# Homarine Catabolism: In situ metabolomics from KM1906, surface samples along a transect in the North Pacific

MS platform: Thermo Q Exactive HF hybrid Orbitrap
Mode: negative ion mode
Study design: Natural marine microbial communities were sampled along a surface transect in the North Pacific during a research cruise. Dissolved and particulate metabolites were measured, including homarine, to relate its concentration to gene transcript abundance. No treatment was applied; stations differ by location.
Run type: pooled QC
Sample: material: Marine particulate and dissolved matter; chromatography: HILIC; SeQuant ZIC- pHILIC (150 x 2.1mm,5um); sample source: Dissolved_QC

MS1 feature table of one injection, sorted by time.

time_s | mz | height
296 | 133.051 | 1.2e5
296 | 121.051 | 1.1e5
296 | 157.051 | 1.1e5
299 | 126.904 | 2.6e5
299 | 313.931 | 1.2e5
301 | 61.001 | 2.0e5
301 | 93.019 | 7.5e4
302 | 212.133 | 1.7e5
302 | 131.070 | 7.7e4
302 | 204.088 | 7.3e4
302 | 114.934 | 7.1e4
302 | 101.980 | 6.6e4
302 | 78.966 | 6.1e4
302 | 112.985 | 5.0e4
304 | 212.018 | 1.7e5
305 | 316.921 | 1.5e5
305 | 138.066 | 1.1e5
307 | 65.013 | 1.4e5
307 | 134.035 | 1.3e5
307 | 107.043 | 1.2e5
307 | 215.082 | 7.4e4
308 | 123.055 | 1.4e5
308 | 249.893 | 1.4e5
309 | 231.943 | 2.6e5
309 | 146.097 | 9.0e4
311 | 98.024 | 9.9e4
312 | 339.928 | 1.9e5
313 | 243.899 | 1.2e5
313 | 293.761 | 1.0e5
313 | 124.061 | 7.4e4
314 | 227.051 | 2.1e5
314 | 212.017 | 1.8e5
315 | 137.940 | 1.9e5
316 | 115.920 | 1.6e5
318 | 184.007 | 2.1e5
318 | 273.077 | 2.6e5
318 | 157.012 | 9.9e4
318 | 124.084 | 8.8e4
319 | 61.001 | 2.0e5
320 | 199.170 | 1.3e5
320 | 61.036 | 1.1e5
321 | 248.894 | 1.6e5
321 | 112.985 | 9.6e4
323 | 115.039 | 8.8e4
326 | 190.002 | 1.0e5
328 | 117.018 | 6.8e4
329 | 180.090 | 1.4e5
329 | 98.024 | 8.9e4
329 | 283.630 | 6.5e4
330 | 178.081 | 1.2e5
331 | 123.055 | 2.7e5
331 | 120.056 | 2.6e5
331 | 163.062 | 2.4e5
331 | 65.997 | 2.4e5
331 | 148.051 | 2.4e5
331 | 150.066 | 2.3e5
331 | 105.045 | 2.2e5
331 | 121.051 | 2.1e5
331 | 86.024 | 1.7e5
331 | 130.040 | 1.6e5
331 | 99.019 | 1.5e5
331 | 118.040 | 1.4e5
331 | 171.067 | 1.4e5
331 | 281.249 | 1.0e5
331 | 122.071 | 8.4e4
331 | 94.029 | 6.7e4
331 | 129.055 | 5.8e4
334 | 135.097 | 8.2e4
334 | 61.969 | 4.8e4
334 | 144.975 | 4.5e4
335 | 169.098 | 5.4e4
337 | 154.014 | 7.1e4
337 | 136.051 | 6.7e4
337 | 126.904 | 4.8e4
337 | 101.980 | 4.4e4
339 | 212.240 | 1.9e5
340 | 180.094 | 2.6e5
340 | 93.020 | 6.6e4
340 | 211.787 | 5.1e4
341 | 187.007 | 7.3e4
342 | 117.091 | 1.2e5
342 | 206.163 | 7.3e4
342 | 61.970 | 6.0e4
342 | 117.055 | 5.0e4
343 | 150.066 | 7.2e4
343 | 95.024 | 6.6e4
343 | 133.051 | 6.3e4
344 | 188.939 | 6.4e4
345 | 249.977 | 2.6e5
345 | 313.931 | 2.2e5
345 | 138.019 | 7.4e4
345 | 215.082 | 7.3e4
346 | 162.959 | 7.6e4
346 | 82.960 | 4.7e4
348 | 249.970 | 6.8e4
348 | 112.998 | 6.4e4
349 | 77.968 | 7.4e4
349 | 204.088 | 5.0e4
351 | 212.132 | 1.5e5
351 | 336.328 | 1.3e5
351 | 63.961 | 6.4e4
351 | 149.076 | 5.7e4
351 | 169.098 | 5.1e4
352 | 171.139 | 9.3e4
352 | 61.036 | 8.4e4
353 | 157.011 | 7.0e4
353 | 215.083 | 6.4e4
353 | 129.055 | 6.2e4
353 | 283.629 | 7.6e4
354 | 293.176 | 1.1e5
354 | 180.090 | 9.9e4
355 | 82.040 | 1.8e5
355 | 92.024 | 1.4e5
355 | 163.062 | 1.2e5
355 | 111.055 | 9.2e4
355 | 65.997 | 8.7e4
355 | 97.040 | 7.3e4
355 | 100.039 | 5.0e4
355 | 96.969 | 4.2e4
356 | 65.013 | 1.5e5
356 | 227.058 | 1.2e5
356 | 95.024 | 7.3e4
356 | 110.035 | 7.0e4
358 | 473.283 | 1.0e5
358 | 136.051 | 9.6e4
358 | 150.066 | 9.5e4
358 | 336.899 | 7.7e4
358 | 124.051 | 6.0e4
358 | 151.039 | 5.6e4
359 | 145.051 | 2.2e5
359 | 120.056 | 2.0e5
359 | 123.055 | 1.8e5
359 | 105.045 | 1.7e5
359 | 121.051 | 1.7e5
359 | 130.040 | 1.6e5
359 | 157.051 | 1.4e5
359 | 133.051 | 1.3e5
359 | 171.067 | 1.3e5
359 | 118.040 | 1.1e5
359 | 162.067 | 8.9e4
359 | 188.093 | 4.5e4
360 | 85.028 | 2.0e5
360 | 459.327 | 7.1e4
361 | 212.236 | 2.5e5
361 | 91.980 | 5.5e4
362 | 172.121 | 8.4e4
362 | 166.957 | 7.2e4
362 | 107.024 | 4.9e4
362 | 123.992 | 4.4e4
364 | 146.024 | 5.4e4
365 | 78.966 | 7.6e4
365 | 111.055 | 6.4e4
365 | 249.970 | 5.9e4
366 | 200.002 | 2.2e5
366 | 86.024 | 1.6e5
366 | 129.055 | 6.1e4
366 | 164.035 | 5.3e4
366 | 169.098 | 7.2e4
366 | 206.046 | 6.9e4
368 | 212.235 | 2.3e5
369 | 61.037 | 7.6e4
371 | 61.001 | 2.4e5
371 | 161.035 | 7.0e4
371 | 272.884 | 5.6e4
373 | 292.192 | 5.9e4
374 | 212.241 | 1.1e5
375 | 97.999 | 1.0e5
375 | 135.970 | 9.1e4
376 | 114.934 | 7.1e4
378 | 215.083 | 6.1e4
379 | 137.024 | 5.9e4
380 | 272.883 | 5.5e4
382 | 258.922 | 9.5e4
382 | 93.019 | 7.8e4
382 | 65.997 | 6.8e4
382 | 211.787 | 5.8e4
382 | 110.035 | 5.6e4
383 | 239.140 | 1.1e5
383 | 221.154 | 9.9e4
384 | 168.050 | 9.3e4
384 | 268.946 | 9.0e4
384 | 183.983 | 7.2e4
386 | 212.236 | 2.3e5
386 | 212.019 | 1.5e5
387 | 129.091 | 1.2e5
388 | 206.046 | 7.6e4
389 | 98.024 | 7.2e4
389 | 114.935 | 6.1e4
390 | 146.097 | 8.6e4
390 | 272.884 | 6.3e4
391 | 101.023 | 1.3e5
391 | 183.983 | 1.1e5
391 | 206.163 | 7.6e4
391 | 146.024 | 5.8e4
391 | 124.082 | 4.0e4
392 | 61.037 | 7.3e4
392 | 61.036 | 7.2e4
392 | 71.013 | 4.4e4
393 | 212.017 | 1.5e5
394 | 227.044 | 1.0e5
394 | 169.098 | 9.7e4
395 | 227.997 | 6.2e4
395 | 112.985 | 5.1e4
396 | 120.056 | 2.3e5
396 | 121.051 | 1.9e5
396 | 157.051 | 1.8e5
396 | 136.051 | 1.6e5
396 | 118.040 | 1.6e5
396 | 111.055 | 1.5e5
396 | 131.035 | 1.5e5
396 | 110.035 | 1.3e5
396 | 81.045 | 1.3e5
396 | 133.051 | 1.3e5
396 | 122.035 | 1.1e5
396 | 146.072 | 1.0e5
397 | 95.024 | 9.7e4
397 | 126.904 | 9.1e4
397 | 114.019 | 7.6e4
397 | 292.892 | 7.3e4
398 | 92.024 | 2.3e5
398 | 148.051 | 1.7e5
398 | 163.062 | 1.5e5
398 | 65.997 | 1.3e5
398 | 138.066 | 9.6e4
398 | 99.019 | 9.5e4
398 | 94.029 | 6.9e4
398 | 214.018 | 6.5e4
398 | 137.035 | 5.8e4
399 | 188.035 | 8.2e4
401 | 144.975 | 9.2e4
401 | 114.934 | 7.8e4
401 | 114.935 | 6.6e4
401 | 170.996 | 5.4e4
401 | 124.058 | 5.0e4
402 | 241.907 | 1.4e5
402 | 135.035 | 9.4e4
402 | 300.905 | 7.3e4
403 | 272.884 | 6.1e4
403 | 184.937 | 4.7e4
404 | 227.202 | 8.6e4
404 | 211.067 | 6.4e4
404 | 215.082 | 6.0e4
405 | 188.939 | 1.6e5
405 | 212.017 | 1.5e5
405 | 157.011 | 8.0e4
406 | 337.907 | 7.7e4
407 | 164.035 | 1.4e5
407 | 157.051 | 1.0e5
407 | 95.024 | 8.3e4
408 | 82.040 | 2.5e5
408 | 145.051 | 2.2e5
408 | 131.035 | 1.2e5
408 | 133.051 | 1.0e5
408 | 81.045 | 1.0e5
408 | 186.078 | 9.8e4
408 | 111.055 | 9.2e4
408 | 122.071 | 8.9e4
408 | 91.980 | 4.0e4
409 | 107.024 | 9.6e4
409 | 119.053 | 8.5e4
409 | 215.082 | 6.8e4
409 | 93.008 | 4.9e4
410 | 78.966 | 1.1e5
411 | 92.024 | 2.1e5
411 | 130.040 | 1.0e5
411 | 159.067 | 8.6e4
411 | 249.970 | 6.4e4
411 | 216.921 | 5.3e4
413 | 61.115 | 1.9e5
413 | 451.946 | 1.0e5
413 | 171.067 | 8.4e4
413 | 114.019 | 5.3e4
414 | 212.134 | 1.1e5
414 | 156.954 | 5.5e4
414 | 96.008 | 4.2e4
415 | 65.997 | 9.3e4
415 | 135.035 | 7.5e4
415 | 63.961 | 6.8e4
416 | 261.977 | 1.5e5
416 | 327.949 | 9.1e4
416 | 61.036 | 9.4e4
416 | 337.907 | 5.7e4
416 | 61.027 | 5.2e4
417 | 284.980 | 9.1e4
417 | 283.985 | 5.4e4
418 | 206.163 | 7.0e4
418 | 129.055 | 5.1e4
419 | 373.968 | 2.1e5
420 | 221.984 | 2.3e5
420 | 227.041 | 1.0e5
420 | 300.905 | 6.2e4
420 | 93.017 | 4.0e4
422 | 201.998 | 2.6e5
423 | 114.935 | 6.0e4
423 | 91.980 | 4.3e4
425 | 212.241 | 1.4e5
425 | 395.950 | 7.7e4
425 | 249.970 | 7.3e4
425 | 336.899 | 6.7e4
425 | 156.943 | 5.5e4
425 | 123.991 | 4.8e4
426 | 221.154 | 1.0e5
426 | 292.892 | 7.9e4
426 | 114.019 | 4.4e4
427 | 238.128 | 5.5e4
427 | 219.175 | 4.4e4
428 | 212.132 | 1.4e5
428 | 473.283 | 8.4e4
428 | 157.011 | 7.1e4
428 | 109.941 | 4.6e4
429 | 88.039 | 7.7e4
430 | 212.235 | 2.6e5
430 | 211.911 | 2.5e5
430 | 100.039 | 5.7e4
431 | 206.163 | 5.6e4
432 | 122.071 | 5.8e4
433 | 138.066 | 8.3e4
433 | 71.013 | 4.9e4
434 | 159.067 | 7.6e4
434 | 133.051 | 7.5e4
434 | 146.024 | 6.3e4
435 | 72.992 | 6.3e4
435 | 151.039 | 5.6e4
435 | 94.029 | 5.3e4
435 | 96.008 | 4.9e4
437 | 169.098 | 8.6e4
437 | 178.996 | 8.3e4
437 | 215.082 | 5.6e4
438 | 168.050 | 6.9e4
438 | 281.249 | 5.6e4
439 | 300.905 | 7.9e4
440 | 227.202 | 5.4e4
442 | 212.018 | 1.3e5
442 | 336.899 | 5.8e4
442 | 93.017 | 5.1e4
443 | 188.093 | 6.7e4
443 | 216.921 | 5.3e4
445 | 337.907 | 6.8e4
445 | 165.019 | 5.8e4
446 | 161.045 | 5.3e4
446 | 94.029 | 4.0e4
446 | 115.003 | 3.9e4
447 | 121.051 | 2.7e5
447 | 148.051 | 2.4e5
447 | 186.078 | 2.2e5
447 | 133.051 | 2.0e5
447 | 159.067 | 2.0e5
447 | 92.024 | 2.0e5
447 | 123.055 | 1.9e5
447 | 162.067 | 1.6e5
447 | 175.062 | 1.5e5
447 | 122.035 | 1.4e5
447 | 189.078 | 1.1e5
447 | 146.072 | 1.1e5
447 | 198.078 | 9.2e4
447 | 122.071 | 7.6e4
448 | 124.051 | 1.0e5
448 | 97.040 | 8.8e4
448 | 473.283 | 7.7e4
448 | 61.037 | 5.9e4
449 | 65.013 | 1.8e5
450 | 214.018 | 1.1e5
450 | 111.055 | 1.6e5
450 | 138.066 | 1.2e5
450 | 137.035 | 8.1e4
450 | 336.328 | 7.1e4
452 | 178.071 | 2.5e5
452 | 116.071 | 1.8e5
452 | 249.970 | 6.0e4
452 | 140.985 | 4.9e4
452 | 124.059 | 4.1e4
454 | 96.008 | 8.7e4
455 | 131.083 | 9.1e4
455 | 61.036 | 8.1e4
456 | 91.980 | 4.6e4
457 | 61.001 | 2.2e5
457 | 122.975 | 6.9e4
457 | 87.008 | 6.0e4
458 | 234.966 | 8.2e4
458 | 283.630 | 6.5e4
459 | 122.035 | 1.3e5
459 | 177.078 | 1.2e5
459 | 125.035 | 7.9e4
459 | 195.052 | 7.5e4
459 | 206.163 | 6.8e4
459 | 100.039 | 6.4e4
459 | 93.008 | 4.8e4
460 | 293.176 | 8.0e4
460 | 129.055 | 7.7e4
460 | 72.992 | 7.5e4
460 | 284.268 | 6.8e4
461 | 227.042 | 8.1e4
462 | 114.019 | 2.3e5
462 | 68.013 | 1.9e5
462 | 136.051 | 1.7e5
462 | 194.973 | 1.5e5
462 | 107.024 | 1.2e5
462 | 336.327 | 7.4e4
463 | 212.132 | 1.3e5
463 | 95.024 | 1.3e5
